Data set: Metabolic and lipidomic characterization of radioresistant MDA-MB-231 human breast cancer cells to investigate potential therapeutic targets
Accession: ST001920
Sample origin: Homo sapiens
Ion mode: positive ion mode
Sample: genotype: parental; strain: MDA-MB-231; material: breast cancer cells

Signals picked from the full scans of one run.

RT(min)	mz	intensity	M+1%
0.82	1015.2	1.7e4	-
0.82	1082.4	1.6e4	-
0.83	720.1	3.0e4	72
0.83	784.0	2.4e4	-
0.83	762.6	3.5e4	-
0.83	585.0	2.7e4	-
0.83	1037.7	2.0e4	-
0.83	778.3	1.7e4	-
0.83	793.4	1.7e4	-
0.83	773.1	1.7e4	-
0.83	984.8	1.6e4	-
0.83	686.8	1.6e4	-
0.83	733.8	3.0e4	-
0.83	718.5	2.7e4	-
0.83	508.7	2.5e4	-
0.83	1008.7	2.3e4	-
0.83	811.5	2.0e4	-
0.83	810.0	2.0e4	-
0.83	824.1	1.7e4	-
0.83	1040.0	1.7e4	84
0.83	754.5	1.6e4	-
0.83	734.2	2.5e4	-
0.83	810.6	2.4e4	-
0.83	748.6	2.3e4	-
0.83	704.5	2.1e4	-
0.83	1044.0	2.1e4	-
0.83	796.5	2.0e4	-
0.83	1169.3	2.0e4	-
0.83	586.1	2.0e4	-
0.83	504.6	1.9e4	-
0.83	671.1	1.9e4	-
0.83	616.7	1.9e4	-
0.83	813.5	1.7e4	-
0.83	535.2	1.7e4	-
0.83	609.5	1.6e4	-
0.83	784.4	3.4e4	-
0.83	799.7	2.0e4	-
0.83	1043.3	1.7e4	-
0.83	1046.5	1.7e4	-
0.84	1013.9	3.0e4	-
0.84	721.4	2.3e4	-
0.84	626.8	1.9e4	-
0.84	1071.1	2.5e4	70
0.84	797.4	2.3e4	-
0.84	562.6	2.1e4	-
0.84	684.1	2.1e4	-
0.84	533.2	1.8e4	-
0.84	1032.4	1.8e4	-
0.84	827.0	1.8e4	-
0.84	592.0	1.6e4	-
0.84	579.2	2.5e4	-
0.84	810.5	2.3e4	-
0.84	1014.6	2.3e4	-
0.84	832.0	2.2e4	-
0.84	584.8	2.1e4	-
0.84	1034.9	2.1e4	-
0.84	807.8	1.8e4	-
0.85	817.0	3.2e4	-
0.85	783.5	2.9e4	-
0.85	611.0	2.4e4	-
0.85	797.7	2.0e4	-
0.85	794.6	2.0e4	-
0.85	1155.7	1.9e4	-
0.85	844.5	1.6e4	-
0.85	578.4	3.5e4	-
0.85	595.4	3.0e4	-
0.85	611.2	2.5e4	-
0.85	790.5	2.3e4	-
0.85	592.4	1.8e4	-
0.85	790.0	2.7e4	-
0.85	704.5	2.6e4	-
0.85	792.4	1.9e4	-
0.85	799.0	1.9e4	-
0.85	763.6	1.7e4	-
0.85	1040.0	1.7e4	-
0.85	733.2	2.6e4	-
0.85	775.0	2.4e4	-
0.85	895.2	2.4e4	-
0.85	813.3	1.8e4	-
0.85	1061.1	1.8e4	-
0.85	897.4	1.6e4	-
0.85	759.9	3.1e4	-
0.85	1034.5	2.5e4	-
0.85	817.4	2.3e4	-
0.85	735.4	2.1e4	-
0.85	577.4	2.1e4	-
0.85	676.1	2.0e4	-
0.85	1070.3	1.9e4	79
0.85	763.3	1.9e4	-
0.85	719.6	1.8e4	-
0.85	612.8	1.8e4	-
0.85	833.3	1.7e4	-
0.85	1055.2	1.6e4	-
0.85	777.1	1.6e4	75
0.86	564.2	3.3e4	41
0.86	774.6	2.4e4	57
0.86	896.4	2.4e4	56
0.86	1044.1	2.0e4	-
0.86	750.3	1.8e4	-
0.86	680.0	1.8e4	-
0.86	703.1	1.6e4	-
0.86	806.1	1.6e4	-
0.86	706.5	2.8e4	-
0.86	1008.3	2.0e4	-
0.86	1169.4	1.9e4	-
0.86	777.1	1.9e4	76
0.86	824.4	1.7e4	-
0.86	615.2	1.7e4	-
0.86	814.8	2.1e4	-
0.86	671.8	1.8e4	-
0.86	1034.0	1.8e4	-
0.86	796.5	2.4e4	-
0.86	579.3	2.3e4	-
0.86	687.6	1.9e4	-
0.86	1015.5	1.7e4	-
0.86	591.4	1.6e4	-
0.86	608.8	2.7e4	-
0.86	1037.0	2.4e4	-
0.86	577.4	2.0e4	-
0.86	671.6	1.9e4	-
0.86	944.6	1.7e4	-
0.87	822.5	2.4e4	-
0.87	810.7	2.3e4	-
0.87	688.1	2.0e4	-
0.87	826.0	1.9e4	-
0.87	816.3	1.9e4	-
0.87	796.4	1.9e4	-
0.87	677.2	1.8e4	-
0.87	640.9	1.8e4	-
0.87	536.3	1.7e4	-
0.87	610.4	1.7e4	-
0.87	580.8	1.7e4	-
0.87	730.5	2.3e4	-
0.87	766.4	1.7e4	-
0.87	822.7	2.1e4	-
0.87	961.1	1.6e4	-
0.87	784.4	3.3e4	-
0.87	576.5	2.7e4	-
0.87	824.9	2.5e4	-
0.87	686.1	2.0e4	-
0.87	685.9	1.8e4	-
0.87	827.0	1.7e4	-
0.87	585.1	2.8e4	45
0.87	704.3	2.3e4	-
0.87	799.9	2.1e4	-
0.87	768.2	2.0e4	-
0.87	1037.9	1.8e4	90
0.87	1069.8	1.8e4	-
0.87	601.2	1.8e4	-
0.87	592.0	1.6e4	-
0.88	1035.2	2.8e4	100
0.88	920.1	1.7e4	-
0.88	480.7	1.6e4	-
0.88	808.7	2.9e4	-
0.88	576.3	2.5e4	-
0.88	1035.0	2.2e4	-
0.88	831.8	1.9e4	-
0.88	668.2	1.8e4	-
0.88	600.7	1.8e4	-
0.88	522.5	1.8e4	-
0.88	1058.3	1.7e4	-
0.88	818.1	3.5e4	-
0.88	768.5	2.9e4	59
0.88	1036.8	2.7e4	-
0.88	1041.8	2.2e4	-
0.88	1167.9	2.0e4	-
0.88	840.8	1.8e4	-
0.88	750.4	1.7e4	-
0.88	1088.1	1.6e4	-
0.88	983.9	1.6e4	-
0.88	720.7	3.3e4	-
0.88	823.8	2.3e4	-
0.88	1037.0	2.1e4	-
0.88	790.2	1.8e4	80
0.88	1069.2	1.7e4	68
0.88	537.5	1.7e4	-
0.88	1038.3	1.7e4	90
0.88	1008.4	1.7e4	-
0.88	1053.2	1.6e4	-
0.89	774.8	2.6e4	-
0.89	627.1	1.8e4	-
0.89	799.9	2.8e4	-
0.89	564.4	2.6e4	-
0.89	794.9	2.2e4	-
0.89	822.2	1.9e4	-
0.89	814.4	1.8e4	-
0.89	1043.0	1.7e4	79
0.89	1026.7	1.6e4	-
0.89	826.2	1.6e4	-
0.89	597.5	1.6e4	-
0.89	1008.8	2.5e4	-
0.89	609.1	2.3e4	-
0.89	895.7	3.1e4	-
0.89	986.4	2.9e4	-
0.89	508.8	2.4e4	-
0.89	944.2	2.1e4	61
0.89	776.1	2.1e4	-
0.89	831.2	2.0e4	-
0.89	1037.7	1.9e4	-
0.89	772.7	1.8e4	-
0.89	808.1	1.8e4	-
0.89	533.2	1.7e4	-
0.89	1156.6	1.7e4	-
0.89	1033.3	1.7e4	-
0.89	686.5	1.6e4	-
0.89	773.1	1.6e4	-
0.89	600.9	1.6e4	-
0.89	817.7	3.0e4	-
0.89	895.4	3.0e4	-
0.89	758.1	2.8e4	-
0.89	598.9	1.8e4	-
0.89	807.4	1.7e4	-
0.89	798.1	1.7e4	-
0.89	836.4	1.6e4	-
0.90	1168.4	2.4e4	-
0.90	721.7	2.0e4	-
0.90	1168.8	1.8e4	-
0.90	550.9	1.8e4	-
0.90	1057.2	1.6e4	75
0.90	817.0	2.9e4	-
0.90	562.5	2.8e4	-
0.90	784.2	2.7e4	-
0.90	598.6	2.4e4	43
0.90	1008.8	2.2e4	-
0.90	813.4	2.0e4	-
0.90	685.3	2.0e4	-
0.90	763.4	1.9e4	-
0.90	812.9	1.8e4	-
0.90	1054.6	1.6e4	-
0.90	718.5	3.1e4	-
0.90	985.5	2.4e4	-
0.90	1007.4	2.1e4	-
0.90	744.5	2.1e4	-
0.90	671.3	1.9e4	-
0.90	1072.0	1.7e4	-
0.90	776.4	2.6e4	-
0.90	577.9	2.3e4	-
0.90	504.6	2.0e4	-
0.90	747.6	1.9e4	-
0.90	754.7	1.7e4	-
0.90	775.3	1.6e4	-
0.90	610.9	2.9e4	-
0.90	595.9	2.8e4	-
0.90	986.3	2.5e4	68
0.90	1031.7	1.7e4	-
0.91	610.1	2.6e4	-
0.91	814.9	2.6e4	-
0.91	611.2	2.4e4	-
0.91	836.5	2.2e4	80
0.91	508.9	2.2e4	-
0.91	823.3	2.0e4	-
0.91	596.1	1.9e4	-
0.91	684.1	1.8e4	-
0.91	1034.4	1.7e4	-
0.91	1156.2	1.7e4	-
0.91	823.4	1.6e4	-
0.91	1035.4	3.3e4	-
0.91	809.4	2.1e4	-
0.91	775.8	1.7e4	-
0.91	1009.7	3.4e4	-
0.91	896.2	2.9e4	-
0.91	985.3	2.8e4	-
0.91	1014.4	2.8e4	-
0.91	721.4	2.6e4	-
0.91	576.3	2.6e4	-
0.91	797.8	2.3e4	-
0.91	1070.7	1.7e4	-
0.91	685.0	1.7e4	-
0.91	843.2	1.7e4	-
0.91	616.6	1.7e4	-
0.91	810.5	2.6e4	-
0.91	579.4	2.5e4	-
0.91	1037.3	2.2e4	-
0.91	1042.6	2.1e4	-
0.91	1168.2	2.0e4	-
0.91	565.2	1.7e4	-
0.91	809.1	2.2e4	-
0.91	777.1	1.9e4	65
0.91	706.8	1.8e4	-
0.91	615.1	1.8e4	-
0.91	627.1	1.8e4	-
0.91	1144.4	1.7e4	-
0.91	599.7	1.6e4	-
0.91	704.2	1.6e4	-
0.91	986.8	1.6e4	-
0.92	1035.8	2.8e4	-
0.92	821.5	2.1e4	-
0.92	1072.2	1.8e4	-
0.92	1070.5	1.7e4	-
0.92	704.8	1.7e4	-
0.92	983.8	1.7e4	-
0.92	561.1	1.6e4	-
0.92	748.5	2.6e4	-
0.92	783.6	2.1e4	-
0.92	770.7	1.8e4	-
0.92	733.7	2.7e4	-
0.92	593.1	2.5e4	-
0.92	720.0	2.0e4	-
0.92	575.8	1.8e4	-
0.92	612.2	1.7e4	-
0.92	601.1	1.6e4	-
0.92	907.8	1.6e4	-
0.92	609.9	2.3e4	-
0.92	612.0	2.0e4	-
0.92	1015.2	1.8e4	-
0.92	1037.0	2.9e4	-
0.92	1168.4	2.4e4	-
0.92	612.9	2.1e4	-
0.92	799.0	2.0e4	-
0.92	537.1	1.7e4	-
0.92	1032.9	1.6e4	-
0.92	793.1	1.6e4	-
0.93	895.8	2.7e4	-
0.93	706.5	2.6e4	-
0.93	985.0	2.3e4	-
0.93	608.5	2.3e4	-
0.93	794.4	2.2e4	-
0.93	625.0	2.0e4	-
0.93	1042.0	1.6e4	-
0.93	578.0	2.6e4	-
0.93	746.2	2.4e4	-
0.93	796.1	2.3e4	-
0.93	832.4	2.5e4	-
0.93	834.0	2.4e4	-
0.93	747.6	2.3e4	-
0.93	626.9	2.0e4	-
0.93	707.6	1.9e4	-
0.93	730.4	1.9e4	61
0.93	735.5	1.9e4	-
0.93	686.9	1.7e4	-
0.93	773.5	1.7e4	-
0.93	986.7	1.7e4	-
0.93	630.9	1.6e4	-
0.93	617.0	1.6e4	-
0.93	768.5	3.2e4	61
0.93	641.0	1.6e4	-
0.93	1015.2	1.6e4	-
0.93	1040.5	2.6e4	-
0.93	825.4	2.4e4	-
0.93	896.9	2.3e4	66
0.93	1062.7	2.1e4	-
0.93	1039.0	1.9e4	-
0.93	830.8	1.8e4	-
0.93	480.6	1.7e4	-
0.93	564.8	1.6e4	-
0.93	1055.5	1.6e4	-
0.94	734.7	3.0e4	-
0.94	747.6	2.7e4	-
0.94	562.6	2.3e4	-
0.94	832.9	2.2e4	-
0.94	796.6	2.1e4	-
0.94	1168.9	2.1e4	-
0.94	815.8	2.0e4	-
0.94	1043.1	2.0e4	-
0.94	585.1	2.3e4	-
0.94	832.4	2.3e4	-
0.94	744.5	2.3e4	-
0.94	806.6	2.3e4	-
0.94	1168.6	2.0e4	-
0.94	770.4	1.8e4	-
0.94	824.4	1.7e4	-
0.94	987.9	1.6e4	-
0.94	706.5	2.7e4	-
0.94	943.7	2.5e4	61
0.94	1035.1	2.3e4	-
0.94	1054.7	1.9e4	-
0.94	1034.1	1.9e4	-
0.94	810.1	1.9e4	-
0.94	1038.1	1.9e4	-
0.94	611.0	3.0e4	-
0.94	840.9	2.1e4	-
0.94	1169.3	2.1e4	-
0.94	522.8	1.9e4	-
0.94	826.4	1.6e4	-
0.94	817.8	2.6e4	-
0.94	537.5	2.1e4	-
0.94	590.9	2.0e4	-
0.94	831.7	1.9e4	-
0.94	671.3	1.7e4	-
0.94	897.6	1.6e4	-
0.94	823.4	1.6e4	-
0.94	606.8	1.6e4	-
0.95	578.9	3.3e4	-
0.95	668.1	1.7e4	-
0.95	1085.1	2.9e4	-
0.95	594.1	2.8e4	-
0.95	776.4	2.1e4	-
0.95	795.8	2.0e4	-
0.95	750.3	1.6e4	-
0.95	782.6	3.2e4	-
0.95	798.6	2.4e4	-
0.95	721.4	2.1e4	-
0.95	686.3	2.0e4	-
0.95	824.0	2.0e4	-
0.95	986.4	1.8e4	-
0.95	1099.0	1.8e4	-
0.95	616.8	1.7e4	-
0.95	1036.3	2.9e4	64
0.95	608.7	2.6e4	-
0.95	719.7	2.1e4	-
